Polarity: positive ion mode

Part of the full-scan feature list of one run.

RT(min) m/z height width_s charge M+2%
7.86 182.991 2.4e1 6 - -
7.87 506.300 5.1e0 5 - -
7.88 130.973 3.7e1 8 - -
7.88 283.254 2.2e1 3 - -
7.88 513.291 1.7e1 5 1 -
7.88 311.134 7.2e0 3 - -
7.89 640.266 1.6e1 6 - -
7.89 110.526 6.1e0 6 - -
7.90 531.312 4.2e1 5 1 -
7.90 312.129 9.1e0 4 - -
7.91 547.300 1.7e1 3 - -
7.91 299.246 1.6e1 5 - -
7.91 637.242 1.2e1 4 - -
7.91 566.308 1.0e1 4 - -
7.91 127.046 6.1e0 6 - -
7.92 115.970 1.8e1 3 - -
7.92 100.018 5.1e0 3 - -
7.93 158.009 1.4e1 8 - -
7.93 137.989 8.1e0 3 - -
7.93 141.002 7.0e0 4 - -
7.93 165.987 5.1e0 4 - -
7.94 111.521 1.2e1 11 - -
7.96 110.022 2.8e1 50 - -
7.96 143.970 9.1e0 3 - -
7.96 114.973 9.1e0 7 - -
7.96 149.958 6.6e0 4 - -
7.97 512.288 5.1e0 4 - -
7.97 142.965 1.8e1 10 - -
7.98 128.958 4.5e1 6 - -
7.98 111.992 1.6e1 4 - -
7.98 602.353 1.4e1 7 - -
7.98 171.151 5.1e0 4 - -
7.98 102.128 5.1e0 5 - -
7.99 100.512 1.8e1 15 - -
8.01 130.012 7.1e0 9 - -
8.02 301.263 3.4e1 5 - -
8.02 111.525 1.1e1 4 - -
8.02 567.323 4.3e1 4 - -
8.02 140.996 1.0e1 5 - -
8.02 149.960 7.1e0 7 - -
8.02 485.307 6.1e0 4 - -
8.03 139.993 1.7e1 9 - -
8.03 636.229 9.1e0 4 - -
8.05 186.965 3.5e1 18 - -
8.05 153.020 5.1e0 3 - -
8.06 158.012 1.2e1 3 - -
8.06 557.176 6.1e0 3 - -
8.08 143.968 1.5e1 5 - -
8.08 100.012 5.1e0 3 - -
8.09 145.959 7.8e0 4 - -
8.09 101.074 7.1e0 3 - -
8.13 113.020 1.1e1 4 - -
8.14 201.014 3.2e1 13 - -
8.15 182.990 2.8e1 3 - -
8.15 102.034 6.1e0 6 - -
8.15 101.074 6.1e0 3 - -
8.16 100.515 1.4e1 6 - -
8.16 143.961 1.4e1 4 - -
8.16 137.993 6.8e0 7 - -
8.16 140.957 5.1e0 5 - -
8.17 115.969 1.9e1 15 - -
8.18 155.006 4.4e1 30 - -
8.18 107.072 6.1e0 4 - -
8.20 114.977 9.6e0 6 - -
8.21 186.961 4.2e1 8 - -
8.21 111.990 1.7e1 7 - -
8.21 149.028 1.0e1 7 - -
8.21 125.968 6.1e0 4 - -
8.21 113.017 6.1e0 5 - -
8.23 110.023 3.5e1 11 - -
8.24 101.072 6.9e0 5 - -
8.25 111.525 1.4e1 5 - -
8.25 100.017 6.1e0 6 - -
8.26 102.094 2.8e1 10 - -
8.26 185.987 1.6e1 3 - -
8.30 182.991 3.1e1 5 - -
8.30 158.009 1.5e1 3 - -
8.30 228.204 2.5e1 6 - -
8.30 102.097 2.3e1 5 - -
8.30 140.962 6.1e0 3 - -
8.30 113.024 6.1e0 3 - -
8.31 117.967 7.1e0 9 - -
8.31 131.989 5.1e0 5 - -
8.32 201.011 3.2e1 4 - -
8.32 149.955 1.0e1 4 - -
8.32 141.002 9.1e0 5 - -
8.33 185.991 1.8e1 4 - -
8.33 144.985 6.1e0 5 - -
8.33 101.077 6.1e0 2 - -
8.34 112.020 4.6e1 48 - -
8.34 128.958 4.5e1 6 - -
8.34 155.003 3.6e1 7 - -
8.35 149.951 8.1e0 4 - -
8.35 102.014 5.8e0 4 - -
8.36 171.996 1.3e1 3 - -
8.37 169.980 1.8e1 5 - -
8.38 128.953 3.9e1 3 - -
8.38 111.526 1.5e1 6 - -
8.38 303.898 9.1e0 4 - -
8.38 112.963 7.8e0 5 - -
8.39 113.019 1.1e1 5 - -
8.40 130.972 4.1e1 8 - -
8.40 186.967 3.2e1 11 - -
8.40 182.993 3.1e1 9 - -
8.40 100.015 1.1e1 5 - -
8.40 112.524 6.7e0 5 - -
8.42 111.987 2.0e1 4 - -
8.42 139.995 1.7e1 4 - -
8.42 142.967 1.3e1 4 - -
8.42 427.137 5.1e0 4 - -
8.43 124.969 5.1e0 11 - -
8.43 102.130 5.1e0 5 - -
8.44 143.965 1.5e1 8 - -
8.45 169.984 1.5e1 6 - -
8.45 184.987 1.2e1 4 - -
8.46 121.128 5.1e0 4 - -
8.46 112.521 9.1e0 7 - -
8.47 130.969 3.6e1 5 - -
8.49 115.971 2.8e1 6 - -
8.49 102.037 8.1e0 4 - -
8.51 114.974 1.5e1 4 - -
8.52 155.003 4.2e1 6 - -
8.52 100.509 1.8e1 5 - -
8.53 201.018 3.4e1 12 - -
8.55 185.995 1.8e1 4 - -
8.58 129.958 1.1e1 4 - -
8.59 112.022 4.4e1 17 - -
8.59 102.097 2.4e1 11 - -
8.59 141.001 9.1e0 5 - -
8.60 130.974 3.6e1 11 - -
8.60 185.990 1.8e1 3 - -
8.61 139.962 7.7e0 4 - -
8.61 130.015 6.1e0 8 - -
8.61 113.062 6.1e0 5 - -
8.64 137.987 7.8e0 4 - -
8.65 100.016 9.1e0 5 - -
8.66 114.978 1.5e1 4 - -
8.67 182.993 2.9e1 4 - -
8.67 113.023 1.0e1 5 - -
8.68 111.987 2.2e1 19 - -
8.69 186.966 3.2e1 5 - -
8.69 140.999 1.3e1 4 - -
8.69 117.939 5.1e0 6 - -
8.69 236.943 5.0e0 5 - -
8.70 185.995 1.6e1 4 - -
8.70 111.523 1.3e1 6 - -
8.70 156.002 1.1e1 5 - -
8.72 171.153 5.3e0 3 - -
8.72 102.512 5.1e0 7 - -
8.74 185.988 1.8e1 4 - -
8.74 159.966 1.6e1 3 - -
8.74 241.896 1.5e1 4 - -
8.74 169.984 1.4e1 6 - -
8.75 165.990 8.1e0 4 - -
8.75 153.025 5.1e0 3 - -
8.78 114.981 1.2e1 7 - -
8.79 100.512 2.0e1 28 - -
8.79 125.970 7.1e0 3 - -
8.79 275.213 1.2e1 5 - -
8.80 140.999 1.0e1 8 - -
8.80 112.521 7.1e0 4 - -
8.81 102.097 2.1e1 5 - -
8.82 139.993 2.1e1 4 - -
8.82 102.029 6.1e0 4 - -
8.82 101.072 6.1e0 6 - -
8.83 201.017 3.6e1 13 - -
8.84 143.974 1.5e1 5 - -
8.84 113.020 1.2e1 7 - -
8.84 476.267 5.1e0 5 - -
8.85 149.959 5.1e0 4 - -
8.86 102.132 6.1e0 6 - -
8.86 102.040 6.1e0 3 - -
8.87 128.956 4.0e1 6 - -
8.88 143.967 1.9e1 4 - -
8.90 159.971 1.3e1 5 - -
8.91 111.523 1.7e1 23 - -
8.91 172.000 1.0e1 6 - -
8.93 184.989 1.6e1 5 - -
8.94 130.971 4.6e1 14 - -
8.94 155.003 4.3e1 6 1 -
8.94 101.075 1.0e1 8 - -
8.96 139.993 1.8e1 4 - -
8.96 186.963 3.7e1 5 - -
8.96 113.025 5.8e0 4 - -
8.97 155.005 3.6e1 4 - -
8.97 143.962 1.5e1 6 - -
8.99 115.973 1.9e1 10 - -
9.00 102.094 2.9e1 27 - -
9.01 486.113 3.7e1 7 - -
9.01 281.111 2.9e1 5 - -
9.01 111.986 1.8e1 10 - -
9.01 795.358 1.7e1 7 - -
9.01 791.388 1.6e1 4 - -
9.01 826.301 1.1e1 2 - -
9.01 159.986 6.1e0 5 - -
9.01 142.966 8.1e0 5 - -
9.01 426.146 5.1e0 5 - -
9.02 186.968 3.1e1 4 - -
9.02 410.183 1.9e1 3 - -
9.02 795.345 1.6e1 6 - -
9.03 112.962 1.3e1 4 - -
9.03 127.038 9.1e0 4 - -
9.03 113.020 6.4e0 2 - -
9.03 101.067 6.1e0 7 - -
9.04 467.242 3.1e1 4 - -
9.04 119.058 9.1e0 5 - -
9.04 199.988 7.1e0 2 - -
9.04 140.965 5.5e0 2 - -
9.04 274.863 5.1e0 4 - -
9.05 137.988 7.1e0 4 - -
9.05 100.017 6.2e0 5 - -
9.06 130.973 3.6e1 33 - -
9.07 114.979 7.1e0 5 - -
9.07 419.232 3.1e1 8 - -
9.07 117.960 8.1e0 10 - -
9.07 268.135 6.1e0 5 - -
9.08 265.121 6.1e0 3 - -
9.09 201.015 3.4e1 7 - -
9.09 159.971 1.3e1 7 - -
9.11 184.997 1.7e1 5 - -
9.11 102.133 5.1e0 2 - -
9.12 147.969 8.1e0 7 - -
9.12 282.931 7.1e0 5 - -
9.12 442.096 6.1e0 5 - -
9.12 169.981 1.6e1 6 - -
9.13 488.275 1.4e1 9 - -
9.13 100.011 5.1e0 6 - -
9.15 201.019 2.4e1 4 - -
9.15 241.885 1.5e1 4 - -
9.15 185.995 1.4e1 4 - -
9.15 122.072 5.1e0 4 - -
9.16 486.123 2.1e1 2 - -
9.16 140.997 8.1e0 6 - -
9.16 138.989 6.5e0 8 - -
9.16 170.982 5.1e0 5 - -
9.17 369.185 1.5e1 4 - -
9.17 222.062 7.6e0 5 - -
9.17 404.220 4.0e1 4 - -
9.17 143.970 1.1e1 2 - -
9.18 100.513 2.5e1 30 - -
9.18 410.180 2.1e1 7 - -
9.18 112.523 1.4e1 21 - -
9.18 487.262 5.1e0 5 - -
9.19 163.078 5.1e0 4 - -
9.20 110.023 3.8e1 53 - -
9.20 115.972 2.0e1 12 - -
9.20 149.025 7.1e0 3 - -
9.21 125.972 6.1e0 7 - -
9.22 111.526 1.5e1 18 - -
9.22 200.002 7.1e0 2 - -
9.23 486.109 2.3e1 5 - -
9.23 100.015 8.0e0 4 - -
9.23 489.089 7.1e0 5 - -
9.25 404.217 3.2e1 4 - -
9.25 467.233 1.5e1 3 - -
9.25 112.964 1.4e1 3 - -
9.26 488.275 1.4e1 3 - -
9.26 144.989 7.1e0 3 - -
9.26 119.057 5.1e0 5 - -
9.27 487.104 1.0e1 4 - -
9.27 106.073 6.1e0 6 - -
9.28 275.907 6.1e0 4 - -
9.29 113.019 9.9e0 8 - -
9.30 139.988 2.1e1 6 - -
9.30 241.892 1.9e1 3 - -
9.30 117.966 1.0e1 2 - -
9.31 143.969 1.6e1 6 - -
9.33 149.956 6.1e0 6 - -
9.34 182.993 2.6e1 5 - -
9.34 115.969 1.9e1 4 - -
9.34 114.975 9.1e0 8 - -
9.35 110.021 3.1e1 8 - -
9.35 140.998 6.1e0 3 - -
9.35 102.014 5.1e0 2 - -
9.36 303.899 7.1e0 6 - -
9.37 100.013 5.1e0 7 - -
9.39 159.972 1.0e1 4 - -
9.39 107.077 4.7e0 4 - -
9.41 102.096 2.0e1 7 - -
9.41 185.994 1.1e1 5 - -
9.41 165.992 7.1e0 4 - -
9.42 112.964 1.5e1 3 - -
9.43 156.996 1.1e1 2 - -
9.45 171.997 6.1e0 7 - -
9.45 184.988 1.4e1 4 - -
9.48 139.988 2.9e1 11 - -
9.49 102.039 1.2e1 2 - -
9.49 101.509 7.1e0 3 - -
9.50 111.985 1.9e1 8 - -
9.51 130.970 2.9e1 6 - -
9.51 149.028 7.1e0 4 - -
9.51 112.528 7.1e0 5 - -
9.52 153.014 6.1e0 4 - -
9.53 143.965 1.7e1 6 - -
9.53 172.003 7.2e0 3 - -
9.53 130.013 7.1e0 3 - -
9.53 137.995 6.1e0 5 - -
9.54 111.523 1.6e1 8 - -
9.54 100.013 5.1e0 4 - -
9.55 145.958 1.3e1 4 - -
9.55 153.993 5.1e0 6 - -
9.56 186.962 2.3e1 5 - -
9.56 201.014 2.9e1 8 - -
9.56 112.528 7.1e0 5 - -
9.56 121.127 5.1e0 2 - -
9.56 127.969 5.1e0 3 - -
9.57 114.974 8.1e0 6 - -
9.57 149.960 5.1e0 6 - -
9.60 169.983 1.6e1 6 - -
9.61 130.974 3.0e1 3 - -
9.61 113.022 1.1e1 3 - -
9.61 142.973 9.0e0 5 - -
9.62 110.525 6.1e0 2 - -
9.63 243.890 7.1e0 4 - -
9.64 241.897 2.0e1 5 - -
9.64 140.998 1.2e1 5 - -
9.64 182.192 5.1e0 5 - -
9.67 201.009 2.2e1 5 - -
9.67 102.095 2.1e1 7 - -
9.67 112.522 1.5e1 3 - -
9.67 117.958 1.0e1 3 - -
9.67 100.012 6.1e0 4 - -
9.68 241.890 1.7e1 9 - -
9.68 172.003 6.3e0 5 - -
9.69 100.512 2.2e1 29 - -
9.72 145.958 9.1e0 4 - -
9.73 110.023 4.3e1 43 - -
9.73 115.967 2.0e1 7 - -
9.75 201.017 2.4e1 15 - -
9.76 113.023 1.0e1 5 - -
9.76 138.999 6.6e0 5 - -
9.77 114.024 4.7e0 5 - -
9.78 141.004 1.1e1 5 - -
9.78 139.962 9.1e0 3 - -
9.78 157.000 9.1e0 5 - -
9.79 112.524 1.0e1 6 - -
9.79 112.964 8.9e0 8 - -
9.79 142.999 6.0e0 9 - -
9.80 303.895 6.1e0 7 - -
9.80 125.973 4.7e0 5 - -
9.83 130.009 8.1e0 3 - -
9.83 143.969 1.4e1 5 - -
9.84 102.097 1.8e1 11 - -
9.84 110.968 6.9e0 4 - -
9.86 128.958 4.4e1 26 - -
9.86 186.966 3.7e1 6 - -
9.87 111.525 2.0e1 11 - -
9.88 115.970 2.2e1 5 - -
9.90 147.980 6.1e0 6 - -
9.91 130.975 3.2e1 18 - -
9.91 125.977 6.9e0 5 - -
9.92 100.514 2.2e1 8 - -
9.92 130.014 6.1e0 5 - -
9.93 185.992 1.7e1 5 - -
9.93 101.075 8.8e0 6 - -
9.94 143.963 2.1e1 5 - -
9.94 110.524 6.1e0 11 - -
9.95 126.970 6.1e0 4 - -
9.96 165.992 8.1e0 4 - -
9.98 446.263 2.3e1 7 - -
9.98 119.092 7.1e0 4 - -
9.99 416.235 2.1e1 3 - -
9.99 143.969 2.0e1 3 - -
9.99 100.016 9.0e0 3 - -
10.00 101.014 5.1e0 6 - -
10.01 184.990 2.4e1 7 - -
10.01 102.095 1.7e1 3 - -
10.01 113.019 1.1e1 7 - -
10.01 117.969 8.1e0 4 - -
10.03 130.971 3.0e1 13 - -
10.05 153.984 8.5e0 5 - -
10.05 139.998 2.5e1 4 - -
10.05 155.007 2.4e1 7 - -
10.05 303.903 1.0e1 5 - -
10.06 111.526 1.5e1 8 - -
10.06 318.308 1.4e1 6 - -
10.06 114.018 5.1e0 4 - -
10.07 186.963 3.6e1 6 - -
10.08 241.888 2.0e1 9 - -
10.11 110.021 3.5e1 9 - -
10.11 128.955 3.3e1 6 - -
10.11 100.512 3.0e1 20 - -
10.11 100.016 8.1e0 7 - -
10.12 128.959 3.4e1 11 - -
10.13 158.966 4.6e1 5 - -
10.13 102.092 1.6e1 4 - -
10.13 102.039 5.5e0 5 - -
10.14 142.963 6.2e0 5 - -
10.16 139.994 2.5e1 11 - -
10.16 158.009 1.0e1 9 - -
10.16 659.372 2.8e1 4 - -
10.16 112.524 1.1e1 9 - -
10.16 113.019 1.1e1 5 - -
10.16 169.991 1.0e1 7 - -
10.16 360.332 9.1e0 3 - -
10.17 102.035 7.1e0 6 - -
10.17 126.966 5.1e0 4 - -
10.18 258.900 1.6e1 4 - -
10.18 502.288 6.1e0 6 - -
10.19 182.991 3.3e1 16 - -
